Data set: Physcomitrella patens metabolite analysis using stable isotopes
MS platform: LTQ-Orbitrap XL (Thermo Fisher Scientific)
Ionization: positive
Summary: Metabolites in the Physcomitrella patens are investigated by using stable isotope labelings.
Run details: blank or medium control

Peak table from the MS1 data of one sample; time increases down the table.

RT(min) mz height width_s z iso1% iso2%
0.81 348.338 3.4e4 21 1 25 -
0.81 532.370 2.6e4 47 1 46 -
0.81 174.961 2.0e4 7 - - -
0.81 554.191 1.9e4 38 - - -
0.81 587.376 1.7e4 8 - - -
0.81 467.179 1.4e4 10 - - -
0.81 297.090 1.4e4 47 1 23 -
0.81 628.212 1.2e4 38 1 49 -
0.81 466.423 1.2e4 16 - - -
0.81 429.100 1.2e4 38 - - -
0.81 519.153 1.2e4 41 - - -
0.81 452.407 1.1e4 21 - - -
0.81 378.368 9.6e3 21 - - -
0.81 540.461 9.5e3 27 - - -
0.81 146.984 9.1e3 19 - - -
0.81 364.352 8.7e3 38 - - -
0.81 195.128 8.5e3 7 - - -
0.81 176.957 8.2e3 7 - - -
0.81 687.202 8.0e3 27 - - -
0.81 372.339 8.0e3 16 - - -
0.81 524.376 7.1e3 13 - - -
0.81 584.489 5.4e3 38 - - -
0.81 188.634 5.2e3 16 - - -
0.81 188.631 5.1e3 16 - - -
0.81 570.473 5.0e3 41 - - -
0.81 628.516 4.9e3 18 - - -
0.81 188.644 4.8e3 16 - - -
0.85 372.357 5.3e4 10 1 22 -
0.85 326.387 4.3e4 10 - - -
0.85 182.990 4.3e4 30 - - -
0.85 223.994 4.1e4 16 - - -
0.85 197.086 4.1e4 16 - - -
0.85 492.829 3.8e4 13 - - -
0.85 465.184 2.9e4 10 - - -
0.85 903.492 2.9e4 13 2 62 -
0.85 741.215 2.5e4 78 1 40 24
0.85 535.852 2.4e4 13 - - -
0.85 489.270 2.2e4 10 - - -
0.85 453.797 2.0e4 13 - - -
0.85 592.557 1.9e4 73 1 35 -
0.85 512.286 1.6e4 13 - - -
0.85 141.962 1.6e4 27 - - -
0.85 524.925 1.5e4 10 2 65 -
0.85 186.961 1.4e4 8 - - -
0.85 427.175 1.3e4 44 - - -
0.85 469.263 1.3e4 10 - - -
0.85 395.374 9.8e3 44 - - -
0.85 182.967 9.4e3 16 - - -
0.85 389.795 8.6e3 10 - - -
0.85 283.271 7.8e3 16 - - -
0.85 891.476 7.0e3 8 - - -
0.85 537.164 6.2e3 22 - - -
0.85 614.500 6.0e3 32 - - -
0.85 392.384 5.8e3 44 - - -
0.85 197.954 5.7e3 25 - - -
0.85 394.254 5.5e3 10 - - -
0.85 681.091 5.1e3 13 - - -
0.85 255.661 5.1e3 13 - - -
0.85 512.481 5.1e3 16 - - -
0.85 383.269 5.0e3 47 - - -
0.85 188.626 4.9e3 18 - - -
0.85 438.391 4.7e3 35 - - -
0.89 667.194 6.4e4 77 1 52 35
0.89 391.294 3.3e4 21 - - -
0.89 755.556 2.1e4 33 1 46 -
0.89 487.310 1.9e4 35 1 37 -
0.89 358.377 1.7e4 11 - - -
0.89 733.116 1.5e4 18 - - -
0.89 844.489 1.4e4 10 1 56 -
0.89 760.535 1.2e4 10 - - -
0.89 783.552 1.1e4 21 1 47 -
0.89 686.205 1.1e4 52 - - -
0.89 692.079 1.0e4 25 2 72 -
0.89 314.350 9.0e3 13 - - -
0.89 392.292 6.0e3 22 - - -
0.89 463.143 5.4e3 38 - - -
0.89 482.418 5.1e3 35 - - -
0.94 411.808 8.1e3 19 - - -
0.94 390.294 7.8e3 30 - - -
0.94 993.366 7.6e3 31 2 83 -
0.94 327.280 7.4e3 36 - - -
0.94 343.276 6.6e3 62 - - -
0.94 436.411 6.0e3 41 - - -
0.94 249.213 5.9e3 36 - - -
0.94 447.129 5.8e3 73 - - -
0.94 412.806 5.2e3 11 - - -
0.98 369.394 9.6e3 14 - - -
0.98 172.961 6.1e3 33 - - -
1.03 670.190 7.0e3 73 1 45 -
1.07 400.389 2.4e4 19 1 26 -
1.07 992.865 5.7e3 19 - - -
1.12 660.632 5.9e3 51 1 46 -
1.12 463.184 5.5e3 36 - - -
1.17 312.371 1.7e4 17 1 19 -
1.22 804.285 2.6e4 62 1 63 36
1.22 284.302 1.9e4 62 - - -
1.22 368.435 1.2e4 52 - - -
1.22 1084.718 8.3e3 57 1 32 -
1.22 789.506 6.5e3 11 - - -
1.22 282.287 5.1e3 41 - - -
1.26 256.270 5.1e3 70 - - -
1.31 646.615 4.8e3 54 - - -
1.36 668.616 1.6e4 57 - - -
1.36 503.348 5.5e3 73 - - -
1.40 1083.715 1.3e4 52 - - -
1.45 405.332 2.3e4 74 1 26 9
1.50 387.321 1.5e4 70 1 25 -
1.50 670.616 1.4e4 57 1 39 -
1.50 1253.186 5.8e3 43 - - -
1.55 428.349 4.3e4 70 1 19 7
1.55 1250.181 2.7e4 46 1 113 -
1.55 669.620 1.0e4 54 - - -
1.55 1268.192 9.6e3 49 1 97 43
1.55 901.018 6.9e3 46 - - -
1.55 700.618 6.3e3 54 - - -
1.55 733.116 6.1e3 12 - - -
1.60 891.055 3.3e4 42 - - -
1.60 494.825 1.6e4 12 - - -
1.60 1047.930 1.1e4 43 - - -
1.60 643.588 8.4e3 14 - - -
1.60 685.653 5.6e3 57 1 49 -
1.69 627.589 5.9e3 43 - - -
1.74 893.031 2.4e4 35 2 80 -
1.74 799.603 2.2e4 15 1 54 -
1.74 1081.639 2.0e4 46 1 55 -
1.74 596.596 1.6e4 15 1 34 -
1.74 1252.186 1.4e4 49 - - -
1.74 844.662 1.4e4 12 1 56 -
1.74 699.615 1.3e4 54 - - -
1.74 338.351 7.7e3 17 - - -
1.74 1107.656 7.6e3 46 - - -
1.74 867.485 7.2e3 26 1 36 -
1.74 1014.526 6.4e3 12 - - -
1.74 821.586 5.6e3 23 - - -
1.74 1135.651 5.1e3 17 - - -
1.79 902.841 3.4e4 32 1 57 17
1.79 890.553 3.3e4 48 1 52 -
1.79 816.630 1.4e4 46 1 56 -
1.79 1065.665 7.9e3 15 - - -
1.79 1048.933 7.5e3 46 - - -
1.79 1124.678 6.3e3 49 - - -
1.79 442.401 5.7e3 70 - - -
1.84 876.825 3.4e4 38 1 54 18
1.84 1221.379 9.0e3 20 1 105 -
1.84 1101.745 7.1e3 23 1 38 -
1.84 892.058 7.1e3 40 - - -
1.84 998.315 5.3e3 26 1 72 -
1.93 362.810 5.5e4 9 - - -
1.93 146.984 4.3e4 13 - - -
1.93 685.206 2.8e4 11 - - -
1.93 348.338 2.4e4 24 - - -
1.93 110.011 2.2e4 27 - - -
1.97 1079.851 6.1e4 9 1 86 -
1.97 486.296 5.7e4 11 - - -
1.97 759.577 4.9e4 9 - - -
1.97 704.598 3.9e4 9 - - -
1.97 476.364 3.4e4 11 - - -
1.97 1056.907 3.0e4 13 1 104 -
1.97 238.686 2.8e4 14 - - -
1.97 800.623 2.7e4 14 - - -
1.97 182.967 2.7e4 14 - - -
1.97 188.628 2.5e4 16 - - -
1.97 140.955 2.4e4 33 - - -
1.97 895.506 2.4e4 28 1 42 -
1.97 578.788 2.3e4 26 - - -
1.97 154.971 2.3e4 11 - - -
1.97 188.635 2.2e4 31 - - -
1.97 997.863 2.2e4 11 - - -
1.97 420.299 2.0e4 16 - - -
1.97 545.280 2.0e4 13 - - -
1.97 188.630 2.0e4 31 - - -
1.97 188.641 2.0e4 31 - - -
1.97 494.825 1.9e4 18 - - -
1.97 188.621 1.9e4 12 - - -
1.97 188.620 1.7e4 31 - - -
1.97 462.348 1.7e4 13 - - -
1.97 188.614 1.6e4 33 - - -
1.97 540.301 1.6e4 9 - - -
1.97 805.508 1.6e4 16 - - -
1.97 188.610 1.5e4 31 - - -
1.97 168.003 1.5e4 22 - - -
1.97 188.658 1.5e4 29 - - -
1.97 472.486 1.4e4 19 - - -
1.97 188.606 1.1e4 45 - - -
2.00 562.238 6.3e4 22 - - -
2.00 119.017 5.7e4 33 - - -
2.00 1077.856 4.5e4 11 1 84 -
2.00 846.534 4.1e4 18 - - -
2.00 1126.003 3.8e4 14 1 65 -
2.00 772.609 3.7e4 16 - - -
2.00 742.524 3.4e4 16 - - -
2.00 499.254 3.3e4 22 - - -
2.00 516.281 3.2e4 18 - - -
2.00 1134.805 3.1e4 16 1 58 -
2.00 475.253 3.1e4 20 - - -
2.00 1117.798 3.0e4 9 - - -
2.00 461.326 2.8e4 11 - - -
2.00 429.272 2.4e4 18 - - -
2.00 771.572 2.3e4 9 - - -
2.00 346.126 2.2e4 16 - - -
